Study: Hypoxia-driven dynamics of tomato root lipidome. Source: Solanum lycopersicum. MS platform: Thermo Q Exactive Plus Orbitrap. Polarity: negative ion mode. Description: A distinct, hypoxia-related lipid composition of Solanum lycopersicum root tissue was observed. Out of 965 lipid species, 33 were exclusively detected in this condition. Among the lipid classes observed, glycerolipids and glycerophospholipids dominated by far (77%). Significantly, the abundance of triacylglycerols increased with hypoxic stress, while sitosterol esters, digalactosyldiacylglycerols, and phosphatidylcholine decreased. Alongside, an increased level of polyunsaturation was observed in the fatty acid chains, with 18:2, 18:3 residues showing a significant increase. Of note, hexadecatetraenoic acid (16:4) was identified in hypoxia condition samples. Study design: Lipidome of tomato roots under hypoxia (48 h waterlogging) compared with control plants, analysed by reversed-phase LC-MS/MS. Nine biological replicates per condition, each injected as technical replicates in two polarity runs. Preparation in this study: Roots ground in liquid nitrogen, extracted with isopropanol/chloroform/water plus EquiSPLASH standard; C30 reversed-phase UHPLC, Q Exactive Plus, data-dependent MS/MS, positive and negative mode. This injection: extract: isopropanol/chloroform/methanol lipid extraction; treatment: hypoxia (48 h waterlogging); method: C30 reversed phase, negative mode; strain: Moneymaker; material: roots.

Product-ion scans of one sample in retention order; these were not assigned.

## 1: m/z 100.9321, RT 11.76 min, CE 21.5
# w, 0-4%
60.0749
# vs, 50-100%
100.9322

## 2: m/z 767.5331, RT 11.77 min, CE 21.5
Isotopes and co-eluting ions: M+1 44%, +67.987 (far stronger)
# w, 0-4%
277.2180, 279.2011, 281.2493, 282.2540, 486.3022, 504.3120, 511.2974
# m, 4-15%
255.2328, 505.3132
# vs, 50-100%
279.2329, 280.2362, 767.5406

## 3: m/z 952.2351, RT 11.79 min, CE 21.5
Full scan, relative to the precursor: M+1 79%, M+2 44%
# m, 4-15%
165.0536, 166.0395, 217.0251, 224.0293, 240.0583, 278.1552, 297.0481, 313.0788, 337.3430, 684.3148
# s, 15-50%
223.0283, 239.0602
# vs, 50-100%
91.0205, 165.0399

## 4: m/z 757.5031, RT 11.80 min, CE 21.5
# w, 0-4%
73.0401, 150.1212
# m, 4-15%
152.9949, 405.2431, 497.2902, 570.8835, 617.0667
# s, 15-50%
269.2485
# vs, 50-100%
277.2171, 757.5023

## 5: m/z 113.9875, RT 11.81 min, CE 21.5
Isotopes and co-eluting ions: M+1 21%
# m, 4-15%
97.9298
# s, 15-50%
113.9875
# vs, 50-100%
68.9943, 69.9976

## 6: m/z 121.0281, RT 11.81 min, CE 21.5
# m, 4-15%
53.6688, 70.3963, 87.1108, 102.3574
# s, 15-50%
70.4004
# vs, 50-100%
121.0282

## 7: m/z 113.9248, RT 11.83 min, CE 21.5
# m, 4-15%
52.0557, 87.0169
# vs, 50-100%
68.9942, 69.9976, 113.9248

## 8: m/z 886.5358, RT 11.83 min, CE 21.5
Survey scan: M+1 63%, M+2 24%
# w, 0-4%
662.5897
# s, 15-50%
100.9321, 115.9193
# vs, 50-100%
158.9744

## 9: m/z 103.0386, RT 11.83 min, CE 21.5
# m, 4-15%
56.1772, 63.2537
# s, 15-50%
59.0487, 60.4117, 61.6275, 64.1506, 80.7202, 84.1840, 103.0382
# vs, 50-100%
57.0331, 97.2664

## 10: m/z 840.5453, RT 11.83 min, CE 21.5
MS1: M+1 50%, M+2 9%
# m, 4-15%
68.9942
# vs, 50-100%
112.9842

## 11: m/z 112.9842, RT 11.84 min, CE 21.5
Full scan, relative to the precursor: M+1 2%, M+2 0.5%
# m, 4-15%
112.9842
# vs, 50-100%
68.9942

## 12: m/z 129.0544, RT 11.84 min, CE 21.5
# s, 15-50%
91.0609, 97.2924, 116.8079
# vs, 50-100%
71.1350, 85.0280

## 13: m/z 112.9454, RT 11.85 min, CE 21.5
# vs, 50-100%
68.9942

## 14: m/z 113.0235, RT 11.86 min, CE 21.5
# vs, 50-100%
68.9942

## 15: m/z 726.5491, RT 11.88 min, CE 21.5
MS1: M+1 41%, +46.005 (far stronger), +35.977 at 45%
# w, 0-4%
271.2272
# m, 4-15%
143.0339, 161.0446, 296.2599
# s, 15-50%
59.0123, 71.0123, 89.0229, 101.0229, 113.0230, 119.0336, 179.0554, 564.4993
# vs, 50-100%
546.4889, 726.5522

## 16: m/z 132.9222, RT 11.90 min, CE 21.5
# m, 4-15%
100.9322, 116.9195
# s, 15-50%
132.9222
# vs, 50-100%
115.9193

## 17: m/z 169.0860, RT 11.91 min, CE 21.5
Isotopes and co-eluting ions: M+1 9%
# m, 4-15%
71.0485, 79.8960, 119.1195, 125.0597, 165.0350
# s, 15-50%
169.0859
# vs, 50-100%
125.0959

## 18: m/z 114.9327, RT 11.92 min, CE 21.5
# m, 4-15%
76.9101
# vs, 50-100%
68.9941, 99.9243, 114.9327

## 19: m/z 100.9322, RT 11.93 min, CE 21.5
# w, 0-4%
76.9485
# vs, 50-100%
100.9321

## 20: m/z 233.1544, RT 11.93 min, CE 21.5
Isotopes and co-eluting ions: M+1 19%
# w, 0-4%
72.2965, 79.3817, 97.6746, 188.9409, 227.3787
# m, 4-15%
71.1336, 71.1379
# vs, 50-100%
233.1543

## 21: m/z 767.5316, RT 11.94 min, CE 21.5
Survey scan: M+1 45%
# w, 0-4%
75.0072, 113.0234, 219.1041, 280.2377, 303.7365, 643.9784
# m, 4-15%
277.2171, 278.2211, 281.2489, 282.2530, 511.2926
# s, 15-50%
255.2329, 279.2330
# vs, 50-100%
767.5330

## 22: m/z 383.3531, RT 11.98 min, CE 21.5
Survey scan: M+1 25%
# w, 0-4%
337.3467
# vs, 50-100%
383.3531

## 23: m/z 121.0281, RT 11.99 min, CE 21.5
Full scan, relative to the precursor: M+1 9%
# w, 0-4%
52.9970, 70.9509, 94.0283
# vs, 50-100%
121.0281

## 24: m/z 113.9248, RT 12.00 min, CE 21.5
# m, 4-15%
97.9297, 98.9443
# vs, 50-100%
68.9942, 69.9976, 113.9248

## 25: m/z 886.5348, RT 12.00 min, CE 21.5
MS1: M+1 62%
# w, 0-4%
110.9923, 113.9793, 119.8801
# m, 4-15%
100.9322, 196.0377, 214.0480, 476.2764, 534.2130, 578.2025, 794.4296
# s, 15-50%
115.9193
# vs, 50-100%
158.9744

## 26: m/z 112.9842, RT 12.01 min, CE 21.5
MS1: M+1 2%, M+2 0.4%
# m, 4-15%
112.9842
# vs, 50-100%
68.9942

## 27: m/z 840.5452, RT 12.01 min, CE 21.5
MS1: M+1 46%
# w, 0-4%
68.9974, 77.9314, 137.0790, 315.0013, 407.3060, 820.7858
# m, 4-15%
68.9941
# vs, 50-100%
112.9842

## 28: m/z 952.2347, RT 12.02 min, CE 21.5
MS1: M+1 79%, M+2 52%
# m, 4-15%
74.9891, 92.0199, 149.0090, 221.9469, 240.0613, 297.0480, 329.7222, 676.6517
# s, 15-50%
166.0403, 223.0276, 224.0275, 239.0594
# vs, 50-100%
91.0205, 165.0399

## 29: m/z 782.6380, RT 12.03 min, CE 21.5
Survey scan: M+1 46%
# m, 4-15%
722.7470
# vs, 50-100%
722.6168

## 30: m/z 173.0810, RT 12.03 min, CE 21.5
# m, 4-15%
96.0687, 99.9239, 110.8787, 113.1290, 115.9198
# vs, 50-100%
111.0799, 173.0812

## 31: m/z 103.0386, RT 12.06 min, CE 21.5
# m, 4-15%
68.4265, 70.5235
# s, 15-50%
103.0385
# vs, 50-100%
57.0330, 70.5619

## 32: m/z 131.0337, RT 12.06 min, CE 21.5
# s, 15-50%
59.9928, 70.0384, 131.0339
# vs, 50-100%
87.0436, 99.9244, 113.9248

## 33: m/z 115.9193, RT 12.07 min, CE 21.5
# w, 0-4%
70.5323
# m, 4-15%
99.9243
# vs, 50-100%
115.9193

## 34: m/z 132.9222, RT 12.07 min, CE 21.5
# w, 0-4%
116.9194
# m, 4-15%
100.9320
# s, 15-50%
132.9223
# vs, 50-100%
115.9193

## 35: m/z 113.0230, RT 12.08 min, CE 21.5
# vs, 50-100%
68.9942

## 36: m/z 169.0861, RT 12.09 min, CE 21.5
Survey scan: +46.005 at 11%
# m, 4-15%
87.2696, 97.7984, 105.5463, 112.4237, 123.0802
# s, 15-50%
97.2658, 169.0856
# vs, 50-100%
125.0959

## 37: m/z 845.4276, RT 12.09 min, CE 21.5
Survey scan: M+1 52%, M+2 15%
# m, 4-15%
93.9391, 166.9951, 221.2497, 754.3984, 827.4158
# vs, 50-100%
845.4236

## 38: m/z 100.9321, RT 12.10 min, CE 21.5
# w, 0-4%
86.9146
# vs, 50-100%
100.9321

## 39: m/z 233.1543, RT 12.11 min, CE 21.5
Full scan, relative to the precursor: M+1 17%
# w, 0-4%
55.6778, 56.5061, 59.8195, 71.1346, 79.8695, 86.3172, 90.4673, 118.1552
# m, 4-15%
71.1386
# vs, 50-100%
233.1543

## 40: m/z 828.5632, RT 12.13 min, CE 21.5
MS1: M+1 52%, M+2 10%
# w, 0-4%
92.0590, 112.9842, 241.2172, 288.2924, 377.2120, 768.5441
# m, 4-15%
92.0654, 241.0116, 539.2612
# vs, 50-100%
828.5629

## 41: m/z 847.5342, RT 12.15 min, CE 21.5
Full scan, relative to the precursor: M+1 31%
# w, 0-4%
100.8857, 169.9797, 264.8067, 281.3138, 372.8075, 405.2445, 532.9048, 789.1534
# m, 4-15%
68.9757
# vs, 50-100%
68.9799, 847.5416

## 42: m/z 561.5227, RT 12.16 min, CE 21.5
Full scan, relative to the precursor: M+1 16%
# m, 4-15%
53.3400
# s, 15-50%
58.4724, 89.6582, 90.5454, 97.2630, 150.4234, 344.8345
# vs, 50-100%
97.2684, 219.3404, 515.5176

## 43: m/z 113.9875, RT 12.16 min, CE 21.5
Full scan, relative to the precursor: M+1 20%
# m, 4-15%
61.0064, 86.9515, 88.8810, 113.9873
# vs, 50-100%
68.9943, 69.9976

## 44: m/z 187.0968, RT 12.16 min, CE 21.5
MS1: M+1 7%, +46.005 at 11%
# m, 4-15%
99.9241, 142.8968, 143.8979, 158.8920, 159.8924
# s, 15-50%
125.0959
# vs, 50-100%
187.0968

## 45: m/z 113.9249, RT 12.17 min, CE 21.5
# m, 4-15%
69.0655, 84.0707, 96.9178
# vs, 50-100%
68.9942, 69.9976, 113.9249

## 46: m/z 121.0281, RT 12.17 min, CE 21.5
# m, 4-15%
59.5084, 61.1388, 64.1756, 89.1485
# s, 15-50%
71.1363
# vs, 50-100%
121.0281

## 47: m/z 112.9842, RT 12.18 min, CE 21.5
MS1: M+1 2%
# m, 4-15%
112.9842
# vs, 50-100%
68.9942

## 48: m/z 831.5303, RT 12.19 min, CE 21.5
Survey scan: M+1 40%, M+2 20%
# w, 0-4%
165.9371, 200.9980, 231.0618
# vs, 50-100%
831.5319

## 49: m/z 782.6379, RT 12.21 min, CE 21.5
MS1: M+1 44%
# w, 0-4%
723.6237
# vs, 50-100%
722.6171

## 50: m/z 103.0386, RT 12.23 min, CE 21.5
# m, 4-15%
59.0487
# s, 15-50%
103.0387
# vs, 50-100%
57.0330, 71.1347

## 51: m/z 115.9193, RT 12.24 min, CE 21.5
# w, 0-4%
73.0281
# m, 4-15%
99.9243
# vs, 50-100%
115.9193

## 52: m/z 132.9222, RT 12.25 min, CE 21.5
# w, 0-4%
100.9320, 116.9196
# s, 15-50%
132.9223
# vs, 50-100%
115.9193

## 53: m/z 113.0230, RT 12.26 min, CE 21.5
# vs, 50-100%
68.9942

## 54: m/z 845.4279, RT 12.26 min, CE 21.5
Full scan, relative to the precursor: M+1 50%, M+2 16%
# w, 0-4%
80.9348, 83.9789, 102.8705, 428.3559, 447.5249, 538.1212, 620.7873
# m, 4-15%
93.9389, 218.9970, 236.9274, 809.4047, 827.4115
# vs, 50-100%
845.4232

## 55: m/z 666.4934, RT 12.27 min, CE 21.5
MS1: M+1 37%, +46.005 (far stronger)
# m, 4-15%
68.9943
# vs, 50-100%
112.9842

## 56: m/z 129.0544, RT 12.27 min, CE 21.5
# s, 15-50%
85.0758, 114.9240, 129.0549
# vs, 50-100%
85.0279

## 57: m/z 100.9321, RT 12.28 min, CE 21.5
# s, 15-50%
68.9318, 68.9361
# vs, 50-100%
100.9321

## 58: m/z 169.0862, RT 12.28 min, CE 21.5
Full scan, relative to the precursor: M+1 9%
# m, 4-15%
51.9118, 69.0811, 155.9790
# s, 15-50%
169.0858
# vs, 50-100%
125.0960

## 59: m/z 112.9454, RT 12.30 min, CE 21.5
# vs, 50-100%
68.9942

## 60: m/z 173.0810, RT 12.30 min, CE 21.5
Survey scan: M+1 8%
# m, 4-15%
79.8893, 120.8939
# s, 15-50%
116.9272
# vs, 50-100%
111.0802, 173.0809

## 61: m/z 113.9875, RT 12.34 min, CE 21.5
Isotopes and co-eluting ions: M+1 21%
# w, 0-4%
51.9160, 59.0485
# m, 4-15%
97.9294
# s, 15-50%
113.9874
# vs, 50-100%
68.9942, 69.9976

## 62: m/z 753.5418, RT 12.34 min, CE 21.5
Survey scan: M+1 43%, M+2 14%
# m, 4-15%
74.0576, 78.9564, 152.9946, 288.2923, 424.2853
# s, 15-50%
241.2169, 377.2098, 395.2202, 753.5422
# vs, 50-100%
666.5097

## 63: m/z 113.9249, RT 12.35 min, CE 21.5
# w, 0-4%
53.9293, 56.9740, 93.0043
# m, 4-15%
97.9299
# s, 15-50%
113.9248
# vs, 50-100%
68.9942, 69.9976

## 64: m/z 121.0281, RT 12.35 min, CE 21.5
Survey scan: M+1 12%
# w, 0-4%
59.5471, 103.6284, 116.7356
# m, 4-15%
65.9000, 104.1615
# s, 15-50%
71.1370
# vs, 50-100%
121.0281

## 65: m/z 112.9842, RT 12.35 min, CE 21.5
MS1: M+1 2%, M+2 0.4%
# m, 4-15%
112.9842
# vs, 50-100%
68.9942

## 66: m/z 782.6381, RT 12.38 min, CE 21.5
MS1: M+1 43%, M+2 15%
# w, 0-4%
281.2403, 722.4849, 722.7498
# vs, 50-100%
722.6166

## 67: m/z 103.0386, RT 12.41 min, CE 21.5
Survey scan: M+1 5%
# m, 4-15%
99.9238, 100.9240
# s, 15-50%
59.0486, 103.0382
# vs, 50-100%
57.0330

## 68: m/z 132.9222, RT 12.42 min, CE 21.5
# m, 4-15%
100.9322, 116.9196
# s, 15-50%
132.9221
# vs, 50-100%
115.9193

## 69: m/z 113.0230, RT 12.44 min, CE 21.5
# vs, 50-100%
68.9942

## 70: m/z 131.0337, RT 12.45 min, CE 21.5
# s, 15-50%
85.0645, 113.0225, 116.1435, 131.0337
# vs, 50-100%
87.0436, 99.9242, 113.9248

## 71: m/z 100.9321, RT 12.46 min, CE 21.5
# w, 0-4%
80.9460
# vs, 50-100%
100.9322

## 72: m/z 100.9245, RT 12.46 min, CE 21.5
# w, 0-4%
100.9657
# s, 15-50%
99.9243, 100.9245
# vs, 50-100%
100.9321

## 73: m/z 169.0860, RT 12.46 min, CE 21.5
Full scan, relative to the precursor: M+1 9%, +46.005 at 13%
# m, 4-15%
57.0805, 71.0487
# vs, 50-100%
125.0959, 169.0865

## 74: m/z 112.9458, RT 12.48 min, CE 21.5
# vs, 50-100%
68.9942

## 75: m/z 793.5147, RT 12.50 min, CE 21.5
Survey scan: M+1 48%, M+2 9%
# w, 0-4%
248.8487, 275.7599, 352.1946, 648.1506, 658.0676, 714.8571
# vs, 50-100%
793.5153

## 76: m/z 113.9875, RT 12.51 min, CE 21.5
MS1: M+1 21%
# w, 0-4%
91.0503
# m, 4-15%
97.9299
# s, 15-50%
113.9877
# vs, 50-100%
68.9942, 69.9976

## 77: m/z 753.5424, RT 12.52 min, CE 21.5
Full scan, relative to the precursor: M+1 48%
# w, 0-4%
157.9831, 221.9469, 414.6981, 442.2915
# m, 4-15%
74.0584, 78.9574, 152.9951, 241.2175, 288.2920, 395.2196, 424.2870
# s, 15-50%
753.5411
# vs, 50-100%
377.2098, 666.5098

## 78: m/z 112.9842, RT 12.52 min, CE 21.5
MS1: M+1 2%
# m, 4-15%
112.9842
# vs, 50-100%
68.9942

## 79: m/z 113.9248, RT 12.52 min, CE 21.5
# m, 4-15%
97.9299
# vs, 50-100%
68.9942, 69.9976, 113.9248

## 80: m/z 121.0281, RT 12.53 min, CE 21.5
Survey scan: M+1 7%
# w, 0-4%
82.7722
# m, 4-15%
69.9486
# s, 15-50%
69.9443
# vs, 50-100%
121.0282

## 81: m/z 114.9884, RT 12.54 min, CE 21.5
# m, 4-15%
114.9883
# s, 15-50%
97.9299
# vs, 50-100%
68.9942, 99.9243

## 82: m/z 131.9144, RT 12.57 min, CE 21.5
# w, 0-4%
88.7535, 104.5639
# m, 4-15%
71.1325, 71.1366, 99.9241, 100.9321
# vs, 50-100%
115.9193

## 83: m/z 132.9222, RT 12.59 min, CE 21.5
# w, 0-4%
116.9196
# m, 4-15%
100.9321
# s, 15-50%
132.9223
# vs, 50-100%
115.9193

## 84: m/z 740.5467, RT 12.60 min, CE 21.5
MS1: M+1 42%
# w, 0-4%
451.2474, 469.2584
# m, 4-15%
152.9948, 377.2103
# s, 15-50%
241.2170
# vs, 50-100%
288.2926, 740.5467

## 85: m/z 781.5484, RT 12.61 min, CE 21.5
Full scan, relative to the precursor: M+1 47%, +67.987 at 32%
# w, 0-4%
63.0623, 93.0562, 133.9253, 205.0714, 290.8576, 618.9740
# m, 4-15%
269.2488, 277.2179, 278.2185, 295.2622, 296.2678, 511.2926, 653.8057
# vs, 50-100%
781.5485

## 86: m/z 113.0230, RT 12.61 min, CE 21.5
# vs, 50-100%
68.9942

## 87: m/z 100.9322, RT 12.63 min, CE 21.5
# w, 0-4%
52.9516
# vs, 50-100%
100.9321

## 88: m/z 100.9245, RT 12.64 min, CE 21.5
# w, 0-4%
100.9027, 101.0230
# s, 15-50%
99.9243, 100.9245
# vs, 50-100%
100.9321

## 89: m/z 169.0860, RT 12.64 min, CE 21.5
# m, 4-15%
62.1078, 63.5293, 66.2136, 67.6690, 108.7437
# s, 15-50%
97.2652, 169.0856
# vs, 50-100%
125.0958

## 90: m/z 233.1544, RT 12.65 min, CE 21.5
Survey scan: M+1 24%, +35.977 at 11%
# w, 0-4%
83.0486, 94.9129, 188.9408
# vs, 50-100%
233.1543

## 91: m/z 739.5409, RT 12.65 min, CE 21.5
# w, 0-4%
241.0650, 278.2210, 348.1689, 377.2092, 439.8578
# m, 4-15%
152.9944, 219.2391, 280.2362, 288.2930, 469.2592
# s, 15-50%
241.2165, 279.2332, 287.2862
# vs, 50-100%
739.5392
